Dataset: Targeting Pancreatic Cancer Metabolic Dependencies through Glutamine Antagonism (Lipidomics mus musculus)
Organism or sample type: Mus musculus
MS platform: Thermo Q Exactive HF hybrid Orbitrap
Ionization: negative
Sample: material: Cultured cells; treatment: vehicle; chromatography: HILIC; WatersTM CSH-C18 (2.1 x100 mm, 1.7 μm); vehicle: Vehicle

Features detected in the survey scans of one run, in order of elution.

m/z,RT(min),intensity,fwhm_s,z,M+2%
878.629,13.67,4.7e5,6,1,17
804.517,13.67,4.0e5,7,1,-
807.491,13.67,1.4e5,10,1,-
702.509,13.67,1.4e5,7,1,-
754.501,13.67,9.1e4,6,1,-
780.472,13.67,8.5e4,5,-,-
892.609,13.70,3.0e5,7,1,-
659.503,13.70,1.9e5,9,1,8
886.519,13.70,7.3e4,10,1,-
842.592,13.72,3.2e5,7,1,-
873.587,13.72,2.5e5,4,-,-
752.523,13.72,1.9e5,5,1,-
766.540,13.72,1.6e5,7,1,-
764.581,13.72,1.0e5,7,1,-
748.529,13.74,2.1e6,8,1,-
698.514,13.74,3.2e5,7,1,10
814.561,13.74,2.1e5,8,-,-
830.533,13.74,1.9e5,8,1,-
508.349,13.74,9.4e4,41,1,-
870.585,13.74,7.3e4,7,1,18
728.524,13.76,2.4e5,7,1,-
894.623,13.76,1.3e5,7,1,19
789.614,13.78,4.3e5,6,1,15
774.545,13.78,3.1e5,8,-,-
869.612,13.78,1.8e5,7,-,-
792.577,13.81,2.2e6,5,1,11
674.513,13.81,1.6e6,7,1,10
778.561,13.81,2.9e5,5,-,-
874.584,13.81,1.7e5,9,1,-
756.517,13.81,1.4e5,5,1,-
814.597,13.81,1.4e5,7,1,-
860.564,13.81,7.7e4,4,-,-
877.582,13.83,8.8e4,5,-,-
724.529,13.85,5.4e6,6,1,11
700.529,13.85,1.1e6,9,1,13
806.533,13.85,3.5e5,4,-,-
597.474,13.85,1.4e5,9,1,-
809.507,13.85,1.1e5,6,1,-
915.598,13.85,1.0e5,8,1,-
782.533,13.85,8.6e4,6,1,-
